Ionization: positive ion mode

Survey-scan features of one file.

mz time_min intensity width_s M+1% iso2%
130.009 0.19 4.2e1 14 - -
186.957 0.19 4.2e1 13 - -
143.961 0.24 3.7e1 13 - -
118.944 0.32 4.3e1 33 - -
143.963 0.34 3.7e1 7 - -
145.935 0.36 3.8e1 4 - -
143.963 0.46 4.3e1 4 - -
158.004 0.54 7.1e1 25 - -
145.932 0.54 3.7e1 9 - -
135.945 0.56 3.7e1 18 - -
130.968 0.59 7.4e1 18 - -
102.013 0.60 3.6e1 7 - -
186.957 0.63 4.1e1 8 - -
143.962 0.64 3.8e1 5 - -
112.113 0.67 6.6e1 5 - -
129.140 0.70 6.5e1 4 - -
524.893 0.71 9.4e1 3 - -
123.043 0.71 8.5e1 4 - -
133.001 0.71 6.1e1 4 - -
543.867 0.71 5.1e1 4 - -
153.036 0.71 4.5e1 3 - -
152.039 0.71 4.2e1 4 - -
115.992 0.71 3.4e1 4 - -
398.901 0.72 1.6e2 4 - -
184.963 0.72 1.5e2 4 - -
654.849 0.72 1.5e2 3 - -
214.918 0.72 1.5e2 4 - -
201.976 0.72 1.5e2 4 - -
268.948 0.72 1.4e2 4 - -
656.844 0.72 1.4e2 3 - -
183.965 0.72 1.3e2 4 - -
540.870 0.72 1.3e2 3 - -
428.890 0.72 1.3e2 4 - -
655.848 0.72 1.2e2 4 - -
410.917 0.72 1.1e2 4 - -
400.903 0.72 1.1e2 2 - -
657.844 0.72 9.9e1 3 - -
541.873 0.72 8.9e1 3 - -
216.951 0.72 8.4e1 3 - -
328.895 0.72 8.3e1 4 - -
270.948 0.72 8.3e1 4 - -
526.891 0.72 8.3e1 4 - -
658.839 0.72 8.2e1 3 - -
672.825 0.72 8.1e1 3 - -
100.026 0.72 7.9e1 4 - -
399.907 0.72 7.8e1 3 - -
110.268 0.72 7.7e1 3 - -
557.850 0.72 7.3e1 2 - -
105.005 0.72 6.8e1 4 - -
269.949 0.72 6.8e1 3 - -
110.314 0.72 6.0e1 3 - -
149.957 0.72 5.8e1 4 - -
900.777 0.72 3.9e1 3 73 -
659.827 0.72 3.8e1 3 - -
298.942 0.72 3.6e1 3 - -
628.848 0.72 3.6e1 2 - -
226.907 0.72 3.6e1 3 - -
344.868 0.72 3.6e1 3 - -
383.926 0.73 1.2e2 3 - -
671.824 0.73 7.7e1 3 - -
411.917 0.73 7.0e1 4 - -
458.848 0.73 6.0e1 3 - -
284.923 0.73 5.2e1 3 - -
686.806 0.73 4.8e1 3 - -
450.887 0.73 3.9e1 4 - -
130.019 0.73 3.9e1 3 - -
674.828 0.73 3.6e1 3 - -
116.988 0.73 3.4e1 4 - -
224.909 0.73 3.4e1 3 - -
202.971 0.74 1.6e2 3 21 10
263.933 0.74 7.3e1 3 - -
294.844 0.79 1.4e2 3 - -
291.851 0.79 1.5e2 3 - -
1094.399 0.79 1.1e2 2 - -
462.758 0.79 8.8e1 2 - -
210.974 0.81 1.4e2 3 - -
310.826 0.85 6.5e1 4 - -
105.113 0.85 1.2e2 4 - -
104.359 0.85 9.6e1 2 - -
104.403 0.85 4.8e1 2 - -
120.067 0.85 3.4e1 3 - -
102.056 0.86 8.9e1 3 - -
221.025 0.86 3.7e1 4 - -
149.065 0.87 3.5e1 5 - -
455.108 0.89 9.2e1 2 - -
605.008 0.89 4.2e1 3 - -
323.071 0.91 1.4e2 2 - -
191.104 0.91 7.0e1 2 - -
518.995 0.91 6.1e1 5 - -
247.055 0.91 3.6e1 5 - -
117.073 0.92 1.4e2 2 - -
279.045 0.92 1.3e2 4 - -
448.160 0.93 1.6e2 3 - -
586.201 0.93 1.5e2 2 - -
441.093 0.93 1.5e2 2 - -
360.146 0.93 1.5e2 3 - -
343.121 0.93 1.2e2 2 - -
365.097 0.93 1.2e2 4 - -
163.061 0.93 1.0e2 3 - -
475.168 0.93 1.0e2 2 - -
263.088 0.93 8.1e1 6 - -
821.167 0.93 7.6e1 3 - -
133.062 0.93 5.9e1 5 - -
115.039 0.93 5.2e1 4 - -
129.018 0.93 4.6e1 4 - -
379.054 0.93 4.6e1 7 - -
106.051 0.93 4.2e1 5 - -
157.016 0.93 4.0e1 2 - -
145.050 0.94 1.6e2 4 - -
141.019 0.94 1.4e2 3 - -
177.042 0.94 1.4e2 2 - -
837.109 0.94 1.3e2 3 - -
1150.168 0.94 1.3e2 4 - -
238.038 0.94 1.1e2 4 - -
292.085 0.94 8.9e1 3 - -
770.111 0.94 7.8e1 2 - -
788.074 0.94 7.7e1 3 - -
1152.162 0.94 4.9e1 2 - -
351.063 0.94 4.9e1 5 - -
225.017 0.94 4.1e1 2 - -
1053.134 0.95 1.0e2 2 - -
495.009 0.95 7.3e1 7 - -
575.053 0.95 5.1e1 4 - -
249.038 0.95 4.7e1 4 - -
265.019 0.95 4.3e1 7 - -
189.043 0.95 3.8e1 5 - -
870.957 0.96 5.4e1 4 - -
130.088 0.96 3.6e1 3 - -
350.052 0.96 1.1e2 4 - -
737.083 0.96 6.2e1 4 - -
943.976 0.96 4.5e1 4 - -
892.939 0.96 4.3e1 3 - -
872.950 0.96 3.6e1 6 - -
350.046 0.97 9.0e1 9 - -
601.883 0.97 4.8e1 5 - -
854.996 0.97 4.1e1 3 - -
118.087 0.99 1.1e2 5 - -
545.076 0.99 4.6e1 2 - -
230.991 1.00 6.4e1 10 - -
460.200 1.00 4.0e1 5 - -
495.003 1.01 3.9e1 7 - -
332.989 1.08 3.4e1 6 - -
116.073 1.10 5.1e1 6 - -
346.045 1.14 4.7e1 9 - -
130.045 1.15 1.1e2 7 - -
735.068 1.15 6.8e1 5 33 46
318.040 1.16 6.2e1 15 - -
340.078 1.16 5.7e1 8 - -
233.058 1.16 5.2e1 7 - -
619.987 1.17 4.4e1 8 - -
363.004 1.17 4.2e1 13 - -
292.085 1.19 5.3e1 7 - -
294.097 1.19 4.6e1 6 - -
229.955 1.19 4.3e1 7 - -
334.005 1.20 3.9e1 6 - -
130.971 1.20 3.4e1 8 - -
177.041 1.21 9.0e1 6 15 -
141.019 1.21 8.9e1 5 - -
158.960 1.21 4.2e1 6 - -
294.104 1.22 5.2e1 3 - -
129.021 1.22 3.6e1 12 - -
148.049 1.23 5.8e1 5 - -
118.945 1.25 3.3e1 10 - -
130.087 1.30 1.2e2 3 - -
277.030 1.30 8.3e1 6 - -
219.098 1.30 6.0e1 2 - -
348.056 1.31 1.5e2 3 - -
124.041 1.32 3.4e1 3 - -
332.998 1.33 4.2e1 8 - -
158.002 1.34 3.4e1 4 - -
318.035 1.34 4.8e1 7 - -
130.968 1.35 3.7e1 25 - -
443.963 1.37 6.0e1 13 - -
294.097 1.39 4.2e1 3 - -
277.037 1.41 4.1e1 4 - -
736.077 1.42 4.5e1 5 - -
104.054 1.42 4.2e1 5 - -
346.042 1.42 3.8e1 8 - -
150.058 1.44 1.4e2 6 10 -
751.036 1.44 8.7e1 7 - -
133.033 1.44 8.3e1 6 - -
360.999 1.44 3.7e1 7 - -
753.038 1.44 3.7e1 4 - -
233.060 1.45 1.6e2 7 - -
251.069 1.45 1.1e2 7 - -
162.023 1.45 1.1e2 8 - -
615.159 1.45 8.1e1 5 - -
387.944 1.45 7.3e1 13 - -
750.025 1.45 7.0e1 6 - -
1140.068 1.45 6.5e1 5 72 65
735.069 1.45 1.4e2 8 31 43
697.122 1.45 1.2e2 7 33 32
308.517 1.45 1.1e2 4 - -
974.183 1.45 6.7e1 6 55 -
308.594 1.45 6.6e1 4 - -
617.171 1.45 4.8e1 5 - -
1139.063 1.45 4.2e1 6 - -
445.968 1.45 3.6e1 6 - -
752.038 1.46 4.7e1 5 - -
361.005 1.46 3.5e1 3 - -
